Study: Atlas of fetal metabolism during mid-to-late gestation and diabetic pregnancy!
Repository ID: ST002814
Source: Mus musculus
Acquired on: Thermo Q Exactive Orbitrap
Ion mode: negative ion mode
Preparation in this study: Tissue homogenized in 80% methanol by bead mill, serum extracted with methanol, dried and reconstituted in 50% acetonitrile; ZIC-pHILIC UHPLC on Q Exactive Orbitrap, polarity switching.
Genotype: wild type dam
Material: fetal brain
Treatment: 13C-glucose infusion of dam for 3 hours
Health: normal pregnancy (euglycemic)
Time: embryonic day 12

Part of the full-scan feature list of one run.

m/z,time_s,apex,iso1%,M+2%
128.0009,427,4.3e4,-,-
302.1001,427,3.8e4,-,-
250.0197,430,2.1e5,-,-
125.9639,430,1.2e5,-,-
167.9959,430,1.1e5,-,-
207.9887,430,1.1e5,-,-
226.0474,430,9.9e4,-,-
299.1004,430,9.6e4,-,-
106.9792,430,9.3e4,-,-
81.9514,430,7.2e4,-,-
272.0439,430,6.7e4,-,-
149.9852,430,6.4e4,-,-
128.0061,430,6.2e4,-,-
330.0755,430,5.3e4,-,-
404.1121,430,5.2e4,-,-
314.0179,430,5.1e4,-,-
187.0599,430,4.4e4,-,-
93.9708,430,4.3e4,-,-
152.9945,430,4.3e4,-,-
195.1203,430,4.2e4,-,-
175.0597,430,2.4e4,-,-
248.9189,433,1.7e5,-,-
755.1340,433,1.5e5,-,-
182.8986,433,1.1e5,-,-
174.9949,433,1.1e5,-,-
880.1483,433,1.1e5,-,-
88.0471,433,1.0e5,-,-
270.0282,433,8.8e4,-,-
632.1157,433,6.8e4,-,-
334.0442,433,6.5e4,-,-
242.0785,433,6.5e4,-,-
912.1280,433,6.1e4,-,-
254.0332,433,4.5e4,-,-
173.0442,433,4.4e4,-,-
232.0817,433,3.2e4,-,-
205.0341,433,2.9e4,-,-
304.9792,433,2.2e4,-,-
175.0143,435,2.0e5,-,-
88.0604,435,1.5e5,-,-
315.0493,435,1.1e5,-,-
130.0992,435,1.1e5,-,-
249.0603,435,1.0e5,-,-
380.0905,435,1.0e5,-,-
145.0493,435,8.7e4,-,-
886.2019,435,7.8e4,-,-
262.0561,435,7.2e4,-,-
329.1231,435,5.9e4,-,-
197.9743,435,5.8e4,-,-
278.0012,435,3.8e4,-,-
309.1083,435,3.6e4,-,-
182.9968,435,3.4e4,-,-
230.9852,435,3.1e4,-,-
94.9691,435,3.0e4,-,-
185.0556,435,2.8e4,-,-
386.1454,439,2.3e5,-,-
278.9977,439,1.8e5,-,-
130.1007,439,1.4e5,-,-
277.0581,439,1.3e5,-,-
130.0444,439,1.2e5,-,-
145.0404,439,1.2e5,-,-
182.9375,439,1.1e5,-,-
142.9971,439,1.1e5,-,-
238.0194,439,8.9e4,-,-
236.0038,439,8.9e4,-,-
299.0312,439,8.2e4,-,-
761.1881,439,7.1e4,-,-
402.1633,439,6.6e4,-,-
423.0941,439,5.2e4,-,-
89.0360,439,4.8e4,-,-
311.0614,439,4.7e4,-,-
173.9901,439,4.0e4,-,-
214.0429,439,2.8e4,-,-
261.1310,442,2.4e5,-,-
358.0453,442,2.1e5,-,-
190.0347,442,1.9e5,-,-
152.0427,442,1.9e5,-,-
636.1737,442,1.6e5,-,-
88.0481,442,1.6e5,-,-
387.0772,442,1.5e5,-,-
383.0457,442,1.4e5,-,-
253.0013,442,1.3e5,-,-
131.0576,442,1.2e5,-,-
145.0540,442,1.1e5,-,-
667.1170,442,9.8e4,-,-
88.0412,442,8.3e4,-,-
341.1490,442,8.0e4,-,-
112.9865,442,8.0e4,-,-
349.0649,442,7.8e4,-,-
276.1304,442,7.4e4,-,-
202.0711,442,7.4e4,-,-
145.0657,442,6.3e4,-,-
113.0229,442,4.7e4,-,-
305.0618,442,4.4e4,-,-
125.0340,442,4.2e4,-,-
247.0311,442,3.3e4,-,-
143.0700,442,3.1e4,-,-
73.6792,442,2.9e4,-,-
253.0559,442,2.8e4,-,-
241.0110,445,2.0e5,22,-
337.0881,445,1.8e5,-,-
793.1696,445,1.7e5,36,-
88.0169,445,1.5e5,-,-
121.0393,445,1.4e5,-,-
350.0481,445,1.2e5,-,-
125.0165,445,1.2e5,-,-
228.0801,445,1.2e5,-,-
319.0775,445,1.1e5,-,-
73.5678,445,1.1e5,-,-
182.8965,445,1.1e5,-,-
365.0351,445,1.1e5,-,-
349.0405,445,8.7e4,-,-
413.1554,445,5.7e4,-,-
194.9774,445,5.4e4,-,-
808.1689,445,4.2e4,-,-
353.0951,445,4.2e4,-,-
173.9545,445,4.0e4,-,-
771.1190,445,3.8e4,-,-
366.0667,445,3.7e4,-,-
95.0236,445,3.4e4,-,-
73.5670,445,3.3e4,-,-
401.0560,445,3.3e4,-,-
256.0600,445,3.2e4,-,-
113.0342,448,2.2e5,-,-
385.0614,448,1.6e5,-,-
182.9904,448,1.1e5,-,-
145.0549,448,1.1e5,-,-
167.0423,448,9.0e4,-,-
365.1342,448,8.8e4,-,-
378.0713,448,8.4e4,-,-
341.0501,448,8.1e4,-,-
323.0721,448,7.8e4,-,-
175.0392,448,7.7e4,-,-
184.9872,448,4.0e4,-,-
110.0069,448,3.9e4,-,-
184.9511,448,3.7e4,-,-
191.0551,448,3.2e4,-,-
187.1075,448,2.9e4,-,-
471.1035,452,1.5e5,-,-
183.0271,452,1.2e5,-,-
145.1061,452,1.1e5,-,-
292.0578,452,9.6e4,-,-
321.1293,452,9.1e4,-,-
279.0761,452,8.8e4,-,-
356.9749,452,6.9e4,-,-
175.0075,452,6.7e4,-,-
394.0980,452,4.9e4,-,-
527.0863,452,4.3e4,-,-
174.0762,452,4.3e4,-,-
182.9798,452,3.7e4,-,-
337.0404,452,3.3e4,-,-
182.9456,452,3.2e4,-,-
131.0842,452,3.0e4,-,-
431.0900,455,2.0e5,-,-
221.0760,455,1.7e5,-,-
188.1028,455,1.3e5,-,-
377.0008,455,1.0e5,-,-
182.9546,455,9.3e4,-,-
130.0860,455,3.8e4,-,-
301.9807,455,3.6e4,-,-
94.9913,455,3.3e4,-,-
105.0542,455,2.8e4,-,-
122.0315,455,2.7e4,-,-
293.0418,458,1.6e5,-,-
271.0600,458,1.5e5,-,-
217.0820,458,9.2e4,-,-
196.0275,458,7.3e4,-,-
339.0623,458,5.6e4,-,-
337.0769,458,4.8e4,-,-
390.0799,458,4.6e4,-,-
295.0481,458,3.6e4,-,-
147.0417,461,2.4e5,-,-
146.0896,461,2.3e5,-,-
146.0238,461,1.9e5,-,-
264.1083,461,1.7e5,-,-
313.1275,461,1.5e5,-,-
146.0197,461,1.3e5,-,-
148.0032,461,1.2e5,-,-
103.9975,461,9.9e4,-,-
263.0085,461,8.7e4,-,-
328.1270,461,8.7e4,-,-
454.1250,461,8.0e4,-,-
152.5333,461,7.7e4,-,-
324.0925,461,6.7e4,-,-
209.0114,461,6.5e4,-,-
282.0280,461,6.3e4,-,-
193.0344,461,5.7e4,-,-
302.0985,461,4.2e4,-,-
295.0929,461,4.1e4,-,-
219.0500,461,2.6e4,-,-
189.0395,461,2.1e4,-,-
307.1139,464,1.8e5,-,-
286.0596,464,1.7e5,25,14
292.0667,464,1.5e5,24,-
444.1709,464,1.5e5,-,-
119.0335,464,1.4e5,-,-
95.9600,464,1.4e5,-,-
278.0511,464,8.4e4,-,-
317.0867,464,7.9e4,-,-
316.0833,464,6.4e4,-,-
170.0447,464,4.3e4,-,-
292.0797,464,4.0e4,-,-
148.0385,464,3.3e4,-,-
386.1294,464,2.7e4,-,-
306.0664,464,2.4e4,-,-
302.0540,464,2.3e4,-,-
148.0042,467,1.9e5,-,-
147.0017,467,1.7e5,-,-
146.0321,467,1.6e5,-,-
315.0801,467,1.4e5,-,-
96.9934,467,1.4e5,-,-
152.0007,467,1.2e5,-,-
294.1014,467,1.1e5,-,-
173.0553,467,8.5e4,-,-
148.0312,467,8.1e4,-,-
341.1077,467,6.9e4,-,-
357.1327,467,6.6e4,-,-
218.0297,467,5.6e4,-,-
489.1408,467,4.7e4,-,-
144.0652,467,4.5e4,-,-
498.1453,467,4.4e4,-,-
276.1096,467,4.2e4,-,-
727.2312,467,3.8e4,-,-
147.0599,467,3.5e4,-,-
214.0807,467,3.5e4,-,-
251.0513,467,3.2e4,-,-
147.0354,467,3.1e4,-,-
293.0984,470,2.1e5,-,-
96.9434,470,2.1e5,-,-
476.1634,470,1.8e5,-,-
148.0573,470,1.7e5,-,-
96.9587,470,1.4e5,-,-
147.0540,470,1.4e5,-,-
295.1048,470,1.2e5,34,-
361.1007,470,1.2e5,-,-
478.1702,470,9.9e4,45,-
169.0297,470,9.3e4,-,-
200.0553,470,8.6e4,-,-
149.0484,470,7.7e4,-,-
147.0531,470,7.4e4,-,-
170.0331,470,7.4e4,-,-
204.0503,470,7.4e4,-,-
544.1658,470,6.5e4,-,-
105.0646,470,5.7e4,-,-
349.1192,470,5.0e4,-,-
301.1146,470,4.9e4,-,-
244.0829,470,4.7e4,-,-
72.0076,470,4.5e4,-,-
148.0753,470,4.0e4,-,-
88.9866,470,3.3e4,-,-
184.0002,470,2.6e4,-,-
681.2110,470,2.5e4,-,-
146.0523,473,2.1e5,-,-
146.0205,473,2.0e5,-,-
96.9787,473,1.4e5,-,-
96.9717,473,1.4e5,-,-
96.9645,473,1.4e5,-,-
512.1762,473,1.3e5,32,-
247.0925,473,1.1e5,-,-
244.0751,473,9.8e4,-,-
477.1669,473,9.3e4,-,-
842.2949,473,9.0e4,-,-
242.0789,473,8.9e4,-,-
287.1004,473,8.4e4,-,-
162.9565,473,7.6e4,-,-
182.1231,473,7.3e4,-,-
167.0337,473,7.3e4,-,-
266.0404,473,6.5e4,-,-
337.1274,473,6.5e4,-,-
182.0309,473,5.0e4,-,-
138.9788,473,4.8e4,-,-
218.0345,473,4.2e4,-,-
185.0267,473,4.1e4,-,-
202.0023,473,3.9e4,-,-
107.0439,473,3.7e4,-,-
423.0287,473,3.2e4,-,-
281.2478,473,3.0e4,-,-
156.0654,473,2.8e4,-,-
192.0322,473,2.7e4,-,-
659.2292,476,2.3e5,49,68
548.1894,476,2.2e5,20,-
146.9998,476,1.8e5,-,-
226.0475,476,1.7e5,-,-
146.0587,476,1.5e5,-,-
695.2427,476,1.5e5,52,36
146.0680,476,1.4e5,-,-
294.0504,476,1.2e5,-,-
182.8961,476,1.2e5,-,-
180.9509,476,1.1e5,-,-
245.0557,476,1.0e5,-,-
351.0927,476,9.9e4,-,-
843.2980,476,8.4e4,78,42
333.1240,476,8.4e4,-,-
154.0258,476,8.3e4,-,-
209.0686,476,5.7e4,-,-
148.0264,476,5.5e4,-,-
878.3074,476,5.0e4,-,-
250.0925,476,4.7e4,-,-
243.0742,476,4.5e4,-,-
147.0229,476,4.3e4,-,-
267.0736,476,4.3e4,-,-
157.0858,476,3.3e4,-,-
127.9955,476,2.8e4,-,-
132.0697,479,2.3e5,-,-
173.9809,479,1.9e5,-,-
96.9774,479,1.5e5,-,-
243.9545,479,1.4e5,-,-
71.0123,479,1.2e5,-,-
174.0249,479,9.2e4,-,-
343.0902,479,9.0e4,-,-
244.0224,479,6.9e4,-,-
132.0215,479,6.0e4,-,-
673.2442,479,5.3e4,-,-
244.1082,479,4.8e4,-,-
213.0159,479,4.2e4,-,-
186.0244,479,4.1e4,-,-
182.0835,479,4.0e4,-,-
279.0825,479,4.0e4,-,-
449.1058,479,3.8e4,-,-
118.9501,479,3.5e4,-,-
283.1041,479,3.5e4,-,-
134.0294,479,2.5e4,-,-
156.0288,482,2.1e5,-,-
132.0118,482,2.0e5,-,-
142.0495,482,1.9e5,-,-
174.0496,482,1.7e5,-,-
132.0340,482,1.6e5,-,-
132.0230,482,1.5e5,-,-
174.0574,482,1.3e5,-,-
174.0720,482,1.2e5,-,-
174.0270,482,1.2e5,-,-
132.0355,482,7.7e4,-,-
382.0993,482,6.4e4,-,-
645.2136,482,6.1e4,61,51
490.1790,482,4.9e4,-,-
132.9911,482,4.9e4,-,-
173.0918,482,4.5e4,-,-
272.0533,482,3.3e4,-,-
175.0366,485,2.1e5,-,-
334.1246,485,1.9e5,15,-
178.0531,485,1.7e5,-,-
131.0812,485,1.2e5,-,-
357.1057,485,9.3e4,-,-
182.0419,485,6.0e4,-,-
392.0954,485,5.5e4,-,-
160.1137,485,5.0e4,-,-
462.1476,485,4.8e4,-,-
160.0812,485,4.6e4,-,-
160.0379,485,3.9e4,-,-
132.0135,488,1.9e5,-,-
132.0237,488,1.7e5,-,-
174.0544,488,1.2e5,-,-
174.0075,488,1.1e5,-,-
247.0384,488,1.1e5,-,-
174.0218,488,9.8e4,-,-
349.0874,488,9.5e4,-,-
301.0645,488,8.2e4,-,-
397.1285,488,6.9e4,-,-
132.0394,488,5.5e4,-,-
243.0977,488,4.8e4,-,-
177.0394,488,4.6e4,-,-
283.0973,488,4.6e4,-,-
304.0775,488,4.5e4,-,-
401.0142,488,4.2e4,-,-
302.0678,488,4.1e4,-,-
133.0159,488,3.9e4,-,-
303.0711,488,3.6e4,-,-
90.0456,488,3.2e4,-,-
181.0132,488,2.9e4,-,-
182.9797,488,2.9e4,-,-
154.0108,491,1.3e5,-,-
287.0491,491,1.3e5,-,-
131.0335,491,1.2e5,-,-
374.0850,491,5.8e4,-,-
337.0772,491,4.4e4,-,-
289.0557,491,4.2e4,-,-
196.0212,491,3.6e4,-,-
236.0767,491,3.4e4,-,-
324.0568,491,3.3e4,-,-
143.0698,491,2.6e4,-,-
384.0772,494,2.4e5,15,-
99.0073,494,1.6e5,-,-
304.0434,494,1.5e5,26,-
162.0394,494,1.3e5,-,-
191.0876,494,8.5e4,-,-
83.0124,494,7.9e4,-,-
306.0497,494,6.9e4,-,-
147.0750,494,6.0e4,-,-
208.0454,494,3.8e4,-,-
354.0713,494,3.7e4,-,-
85.0280,498,2.2e5,-,-
280.1030,498,1.8e5,-,-
558.0625,498,1.1e5,-,-
172.9567,498,9.7e4,-,-
337.0405,498,8.9e4,-,-
382.9947,498,7.3e4,-,-
149.0327,498,5.5e4,-,-
130.9978,498,5.4e4,-,-
364.9838,498,5.4e4,-,-
162.0217,498,5.1e4,-,-
391.0313,498,5.0e4,-,-
